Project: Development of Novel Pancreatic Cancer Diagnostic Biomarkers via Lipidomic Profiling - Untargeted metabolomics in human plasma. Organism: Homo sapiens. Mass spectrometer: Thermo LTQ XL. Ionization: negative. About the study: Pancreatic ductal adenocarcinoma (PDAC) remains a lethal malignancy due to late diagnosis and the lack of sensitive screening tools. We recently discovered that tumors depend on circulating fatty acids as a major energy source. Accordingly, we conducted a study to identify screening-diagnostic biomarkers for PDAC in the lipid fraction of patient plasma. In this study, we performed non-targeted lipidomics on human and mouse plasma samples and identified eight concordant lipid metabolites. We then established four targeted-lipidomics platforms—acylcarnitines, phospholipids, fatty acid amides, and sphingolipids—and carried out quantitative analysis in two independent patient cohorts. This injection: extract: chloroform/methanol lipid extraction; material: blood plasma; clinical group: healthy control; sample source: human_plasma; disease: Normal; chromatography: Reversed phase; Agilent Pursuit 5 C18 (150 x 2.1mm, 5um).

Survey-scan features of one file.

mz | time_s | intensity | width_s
191.1 | 134 | 3.9e5 | 8
154.9 | 135 | 7.7e4 | 21
160.9 | 142 | 8.0e4 | 29
232.9 | 142 | 7.1e4 | 43
213.0 | 146 | 1.4e5 | 80
89.0 | 148 | 7.0e4 | 24
105.0 | 151 | 1.6e5 | 76
119.9 | 151 | 5.9e4 | 26
154.9 | 155 | 5.6e4 | 5
267.1 | 158 | 1.0e5 | 7
228.9 | 161 | 8.2e4 | 45
170.9 | 163 | 1.7e5 | 58
169.0 | 163 | 7.6e4 | 56
265.1 | 170 | 1.7e5 | 9
233.2 | 172 | 2.1e5 | 8
175.0 | 178 | 2.6e5 | 62
113.0 | 185 | 1.5e6 | 87
91.0 | 185 | 4.0e5 | 4
321.2 | 185 | 1.2e5 | 6
306.9 | 185 | 7.2e4 | 24
159.0 | 185 | 7.1e4 | 37
155.0 | 185 | 6.7e4 | 29
239.1 | 186 | 2.0e5 | 6
238.9 | 186 | 1.6e5 | 53
311.2 | 186 | 1.3e5 | 13
242.9 | 186 | 1.1e5 | 52
316.9 | 186 | 7.0e4 | 16
391.3 | 197 | 5.0e6 | 7
427.3 | 197 | 9.2e5 | 6
429.3 | 197 | 2.9e5 | 6
449.3 | 197 | 1.9e5 | 8
454.3 | 197 | 7.7e4 | 3
459.3 | 198 | 3.0e5 | 8
437.3 | 199 | 1.0e5 | 7
325.2 | 202 | 1.7e5 | 10
293.2 | 202 | 1.7e5 | 6
238.9 | 202 | 1.1e5 | 23
170.9 | 202 | 8.2e4 | 21
242.9 | 202 | 7.8e4 | 27
241.2 | 202 | 7.1e4 | 3
295.2 | 202 | 5.7e4 | 3
169.0 | 203 | 5.7e4 | 60
164.9 | 203 | 4.8e4 | 5
250.1 | 205 | 8.8e5 | 7
376.2 | 206 | 5.3e4 | 3
311.2 | 208 | 5.0e4 | 3
277.2 | 211 | 1.4e5 | 5
323.2 | 211 | 5.9e5 | 6
313.1 | 211 | 2.6e5 | 6
315.1 | 211 | 1.0e5 | 4
181.0 | 214 | 2.7e5 | 33
249.0 | 214 | 2.0e5 | 32
339.2 | 214 | 2.0e5 | 8
297.2 | 214 | 1.5e5 | 8
316.9 | 214 | 9.1e4 | 28
159.0 | 214 | 5.3e4 | 10
243.2 | 220 | 9.3e4 | 10
257.2 | 220 | 8.6e4 | 25
187.1 | 220 | 5.1e4 | 18
449.3 | 221 | 2.0e5 | 5
512.3 | 221 | 4.9e5 | 5
502.3 | 222 | 6.1e4 | 4
586.3 | 223 | 1.2e5 | 5
498.3 | 224 | 8.1e4 | 2
562.3 | 225 | 1.3e5 | 5
105.0 | 225 | 6.0e4 | 3
271.2 | 226 | 7.6e4 | 35
474.3 | 226 | 6.9e4 | 3
473.3 | 229 | 7.2e5 | 6
378.2 | 229 | 1.7e5 | 5
538.3 | 230 | 3.8e5 | 6
554.3 | 234 | 8.2e4 | 2
249.1 | 235 | 1.3e5 | 5
612.3 | 236 | 2.8e5 | 4
285.2 | 236 | 9.0e4 | 32
588.3 | 237 | 4.8e5 | 5
524.3 | 237 | 4.1e5 | 5
500.3 | 239 | 4.3e5 | 6
295.2 | 239 | 5.4e4 | 3
564.3 | 241 | 2.2e6 | 6
554.3 | 241 | 8.8e4 | 7
476.3 | 242 | 1.2e6 | 5
632.3 | 242 | 3.6e4 | 2
346.2 | 243 | 6.3e4 | 3
379.2 | 246 | 4.0e5 | 4
530.3 | 246 | 1.3e5 | 14
333.2 | 246 | 1.2e5 | 4
608.3 | 246 | 7.6e4 | 7
257.2 | 246 | 4.3e4 | 3
113.0 | 248 | 4.1e5 | 7
181.0 | 248 | 8.6e4 | 4
249.0 | 248 | 5.9e4 | 2
187.1 | 248 | 3.8e4 | 4
145.1 | 248 | 3.3e4 | 4
590.3 | 249 | 1.5e5 | 4
566.3 | 250 | 1.3e5 | 4
478.3 | 251 | 3.0e4 | 4
155.0 | 251 | 3.0e4 | 5
233.2 | 252 | 3.0e4 | 2
540.3 | 252 | 3.5e6 | 5
480.3 | 252 | 4.6e4 | 6
103.0 | 252 | 4.3e4 | 3
452.3 | 254 | 3.2e5 | 5
339.2 | 256 | 3.5e5 | 4
566.3 | 258 | 1.7e6 | 5
297.2 | 258 | 1.0e5 | 5
556.3 | 258 | 8.2e4 | 5
478.3 | 258 | 4.0e5 | 5
301.2 | 260 | 1.1e5 | 3
634.3 | 260 | 6.0e4 | 4
271.2 | 262 | 7.7e5 | 4
313.3 | 262 | 7.6e4 | 7
334.3 | 263 | 8.1e4 | 2
277.2 | 263 | 9.9e4 | 4
524.3 | 264 | 2.6e5 | 4
436.3 | 264 | 1.8e5 | 4
465.3 | 267 | 8.9e4 | 7
173.1 | 267 | 8.9e4 | 21
495.3 | 267 | 7.7e4 | 4
297.2 | 267 | 6.9e4 | 5
169.0 | 267 | 3.8e4 | 4
554.3 | 267 | 1.6e5 | 5
360.3 | 269 | 6.3e4 | 3
365.2 | 269 | 5.3e4 | 4
113.0 | 269 | 7.2e5 | 19
249.0 | 269 | 1.5e5 | 17
103.0 | 269 | 1.0e5 | 13
316.9 | 269 | 6.7e4 | 8
175.0 | 269 | 4.4e4 | 9
238.9 | 269 | 3.8e4 | 4
526.3 | 270 | 1.5e5 | 5
479.4 | 271 | 8.8e4 | 8
363.2 | 271 | 8.6e4 | 3
735.6 | 271 | 7.9e4 | 7
395.2 | 272 | 8.2e4 | 4
187.1 | 272 | 4.2e4 | 12
327.2 | 273 | 1.1e6 | 4
669.6 | 273 | 8.0e4 | 5
480.3 | 273 | 6.3e4 | 2
552.4 | 275 | 6.0e4 | 2
659.5 | 276 | 1.3e5 | 8
303.2 | 276 | 5.5e5 | 5
181.0 | 276 | 1.8e5 | 18
349.3 | 277 | 2.1e5 | 2
391.3 | 278 | 2.3e5 | 3
493.4 | 278 | 6.7e4 | 2
465.3 | 278 | 4.2e5 | 14
313.3 | 278 | 1.6e5 | 5
359.3 | 278 | 1.2e5 | 2
445.3 | 279 | 1.7e5 | 5
341.3 | 279 | 1.6e5 | 6
279.2 | 279 | 2.1e6 | 3
325.2 | 279 | 2.6e5 | 3
299.3 | 279 | 2.2e5 | 4
327.3 | 279 | 1.6e5 | 6
363.2 | 280 | 2.6e5 | 3
480.3 | 281 | 5.6e5 | 5
329.2 | 281 | 1.1e5 | 3
467.4 | 281 | 7.2e4 | 3
568.4 | 282 | 1.8e6 | 6
558.3 | 282 | 7.7e4 | 5
744.4 | 283 | 1.1e5 | 5
250.1 | 283 | 4.5e4 | 4
169.0 | 283 | 3.5e4 | 9
636.3 | 283 | 7.0e4 | 4
159.1 | 284 | 4.1e4 | 6
493.4 | 285 | 3.3e4 | 2
173.1 | 285 | 9.8e4 | 9
187.1 | 286 | 5.6e4 | 8
213.0 | 286 | 4.4e4 | 11
145.1 | 286 | 4.1e4 | 7
201.1 | 286 | 3.6e4 | 6
229.2 | 286 | 3.5e4 | 5
329.2 | 288 | 6.5e4 | 3
479.3 | 290 | 7.2e4 | 5
299.3 | 290 | 1.9e5 | 6
238.9 | 290 | 4.4e4 | 5
103.0 | 292 | 6.6e4 | 12
362.3 | 292 | 5.9e4 | 3
464.3 | 293 | 1.4e5 | 4
441.3 | 293 | 9.7e4 | 4
297.2 | 294 | 8.2e4 | 4
255.2 | 295 | 5.3e5 | 4
301.2 | 295 | 1.3e5 | 3
113.0 | 295 | 1.3e6 | 12
181.0 | 295 | 3.1e5 | 13
249.0 | 295 | 2.8e5 | 15
327.3 | 295 | 2.5e5 | 6
355.3 | 295 | 1.8e5 | 11
316.9 | 295 | 1.1e5 | 21
447.3 | 295 | 9.4e4 | 8
325.3 | 295 | 7.4e4 | 3
409.4 | 298 | 9.9e4 | 4
331.3 | 299 | 1.8e5 | 3
493.3 | 299 | 1.7e5 | 7
341.3 | 299 | 1.7e5 | 11
369.3 | 299 | 1.4e5 | 13
449.4 | 299 | 9.7e4 | 9
349.2 | 299 | 9.0e4 | 3
281.2 | 299 | 2.2e6 | 4
327.3 | 299 | 3.6e5 | 4
563.5 | 299 | 1.1e5 | 3
317.2 | 300 | 1.7e5 | 5
425.4 | 300 | 1.5e5 | 4
297.2 | 300 | 1.0e5 | 3
383.4 | 300 | 8.6e4 | 14
397.4 | 301 | 1.5e5 | 4
334.3 | 302 | 1.4e5 | 3
395.3 | 302 | 6.4e4 | 3
393.3 | 302 | 2.3e5 | 5
173.1 | 304 | 1.4e5 | 22
337.3 | 304 | 8.7e4 | 3
187.1 | 304 | 8.2e4 | 13
145.1 | 304 | 6.0e4 | 3
201.1 | 304 | 5.5e4 | 21
229.2 | 304 | 5.2e4 | 3
159.1 | 304 | 5.0e4 | 3
377.3 | 307 | 2.4e5 | 6
387.3 | 307 | 1.1e5 | 5
103.0 | 307 | 1.0e5 | 13
379.3 | 307 | 7.8e4 | 4
130.0 | 307 | 4.2e4 | 7
564.3 | 309 | 7.7e5 | 6
346.2 | 309 | 7.1e5 | 6
404.3 | 309 | 5.4e4 | 3
238.9 | 309 | 5.8e4 | 10
465.3 | 313 | 4.6e4 | 13
341.3 | 313 | 3.4e4 | 10
409.3 | 314 | 4.3e4 | 3
411.4 | 314 | 6.7e4 | 5
577.4 | 315 | 3.2e4 | 3
833.5 | 318 | 3.2e4 | 5
250.1 | 318 | 3.1e4 | 12
658.5 | 320 | 4.4e4 | 3
243.2 | 320 | 3.1e4 | 12
159.1 | 321 | 4.0e4 | 12
215.2 | 321 | 3.0e4 | 12
257.2 | 321 | 2.7e4 | 10
327.3 | 321 | 2.2e4 | 3
145.1 | 321 | 4.0e4 | 14
229.2 | 321 | 3.9e4 | 14
157.0 | 321 | 2.3e4 | 3
491.3 | 324 | 7.4e4 | 3
130.0 | 325 | 2.8e4 | 9
411.4 | 327 | 5.9e4 | 14
283.3 | 328 | 3.5e5 | 5
591.4 | 328 | 8.7e4 | 4
329.3 | 328 | 7.7e4 | 5
369.3 | 328 | 6.8e4 | 17
397.4 | 328 | 6.5e4 | 13
319.2 | 328 | 5.9e4 | 4
425.4 | 328 | 3.5e4 | 3
341.3 | 328 | 3.5e4 | 5
367.2 | 329 | 4.9e4 | 5
370.3 | 329 | 8.4e4 | 6
355.3 | 329 | 6.2e4 | 10
372.3 | 330 | 1.0e5 | 4
139.0 | 330 | 5.7e4 | 19
353.3 | 331 | 8.8e4 | 5
293.2 | 331 | 4.8e4 | 28
257.2 | 331 | 3.7e4 | 6
187.1 | 332 | 5.2e4 | 6
173.1 | 333 | 1.0e5 | 6
201.1 | 333 | 5.3e4 | 4
229.2 | 333 | 5.0e4 | 7
215.2 | 333 | 4.2e4 | 4
243.2 | 333 | 3.6e4 | 8
145.1 | 333 | 3.5e4 | 3
159.1 | 333 | 3.0e4 | 3
117.0 | 336 | 2.6e4 | 7
115.2 | 337 | 2.9e4 | 3
433.3 | 337 | 2.9e4 | 5
419.3 | 337 | 2.7e4 | 3
391.3 | 337 | 2.4e4 | 3
885.5 | 338 | 2.2e5 | 7
344.0 | 338 | 6.0e4 | 17
591.4 | 338 | 4.9e4 | 4
405.3 | 338 | 4.2e4 | 5
165.0 | 338 | 3.9e4 | 12
145.8 | 338 | 2.9e4 | 12
115.2 | 338 | 3.4e4 | 9
615.5 | 339 | 3.0e4 | 3
91.0 | 340 | 5.1e4 | 10
169.0 | 341 | 4.1e4 | 122
213.0 | 341 | 5.1e4 | 132
862.5 | 342 | 2.9e4 | 10
861.5 | 345 | 5.4e4 | 11
170.9 | 352 | 1.9e4 | 10
159.1 | 354 | 2.7e4 | 68
145.1 | 354 | 2.7e4 | 70
397.4 | 356 | 1.7e4 | 5
229.2 | 357 | 2.8e4 | 30
201.1 | 357 | 2.8e4 | 36
215.2 | 357 | 2.2e4 | 17
257.2 | 357 | 2.2e4 | 21
271.2 | 357 | 2.0e4 | 14
355.3 | 357 | 2.5e4 | 4
243.2 | 357 | 2.3e4 | 20
130.0 | 359 | 3.2e4 | 21
381.3 | 359 | 2.4e4 | 3
187.1 | 361 | 3.7e4 | 66
170.9 | 362 | 2.1e4 | 12
316.9 | 363 | 5.3e4 | 24
238.9 | 363 | 3.2e4 | 26
249.0 | 367 | 1.3e5 | 25
729.6 | 368 | 3.9e4 | 6
719.5 | 372 | 2.2e5 | 6
131.1 | 373 | 1.4e4 | 5
643.6 | 375 | 2.0e4 | 3
653.6 | 376 | 6.3e4 | 7
745.5 | 379 | 1.9e5 | 7
813.5 | 379 | 1.7e4 | 5
554.5 | 383 | 3.6e4 | 5
215.2 | 386 | 1.2e4 | 7
157.0 | 387 | 2.3e4 | 46
239.0 | 387 | 2.1e4 | 38
130.0 | 387 | 1.9e4 | 9
170.9 | 387 | 1.4e4 | 5
229.2 | 388 | 1.5e4 | 25
105.0 | 390 | 1.3e4 | 4
580.5 | 393 | 2.4e4 | 5
733.5 | 394 | 5.8e4 | 7
774.5 | 394 | 4.2e4 | 8
800.5 | 400 | 3.3e4 | 8
138.0 | 400 | 2.3e4 | 60
131.1 | 400 | 1.9e4 | 30
744.6 | 400 | 1.7e4 | 3
215.2 | 400 | 1.3e4 | 6
383.4 | 400 | 1.6e4 | 4
850.6 | 403 | 2.0e4 | 7
824.5 | 404 | 7.2e4 | 8
155.0 | 406 | 3.6e4 | 26
111.0 | 409 | 1.4e4 | 9
233.2 | 409 | 1.1e4 | 50
826.6 | 410 | 9.1e4 | 6
250.1 | 410 | 7.1e4 | 23
103.0 | 411 | 2.2e4 | 5
129.0 | 411 | 1.8e4 | 10
815.5 | 414 | 8.1e3 | 6
747.6 | 415 | 3.5e5 | 8
737.5 | 415 | 8.6e3 | 6
163.0 | 417 | 7.3e3 | 4
91.0 | 418 | 2.5e4 | 56
145.7 | 418 | 1.2e4 | 11
750.5 | 420 | 1.0e4 | 6
850.6 | 423 | 9.5e4 | 7
239.1 | 424 | 9.3e3 | 13
103.0 | 425 | 3.7e4 | 17
762.5 | 425 | 1.3e4 | 5
773.6 | 426 | 1.4e4 | 6
776.5 | 427 | 1.7e4 | 6
826.6 | 431 | 1.5e5 | 8
582.5 | 431 | 3.2e4 | 8
145.7 | 431 | 8.8e3 | 16
802.6 | 439 | 1.9e5 | 13
129.0 | 444 | 2.8e4 | 32
746.5 | 446 | 1.3e4 | 7
251.1 | 449 | 9.2e3 | 16
828.6 | 451 | 9.0e4 | 15
187.1 | 451 | 1.4e4 | 16
115.1 | 451 | 1.0e4 | 14
138.0 | 451 | 1.1e4 | 4
239.1 | 451 | 1.1e4 | 14
810.6 | 455 | 2.1e4 | 6
852.6 | 455 | 1.8e4 | 5
722.5 | 459 | 4.0e5 | 5
141.0 | 459 | 2.7e4 | 8
293.2 | 459 | 2.1e4 | 3
748.5 | 464 | 3.5e5 | 8
113.0 | 466 | 2.0e6 | 9
181.0 | 466 | 6.2e4 | 9
130.0 | 466 | 4.4e4 | 7
381.4 | 466 | 3.7e4 | 5
249.0 | 466 | 3.0e4 | 7
698.5 | 467 | 2.6e5 | 5
495.3 | 467 | 7.2e4 | 12
469.3 | 467 | 4.6e4 | 11
157.0 | 467 | 4.2e4 | 10
127.0 | 467 | 4.0e4 | 13
344.0 | 467 | 2.8e4 | 12
293.2 | 467 | 2.7e4 | 4
395.4 | 467 | 2.5e4 | 9
581.5 | 467 | 2.4e4 | 4
724.5 | 468 | 3.6e4 | 3
786.6 | 468 | 2.7e4 | 7
812.6 | 471 | 3.6e4 | 7
138.0 | 471 | 9.0e3 | 5
816.6 | 472 | 2.0e4 | 6
775.6 | 474 | 6.7e4 | 6
838.6 | 475 | 1.9e4 | 6
778.6 | 478 | 3.4e4 | 6
788.6 | 479 | 1.2e4 | 3
878.6 | 480 | 3.3e4 | 7
804.6 | 485 | 1.8e5 | 10
145.7 | 486 | 1.0e4 | 13
251.1 | 492 | 8.9e3 | 13
854.6 | 493 | 9.1e4 | 9
766.5 | 495 | 1.6e4 | 7
159.1 | 496 | 1.3e4 | 29
127.0 | 499 | 1.4e4 | 40
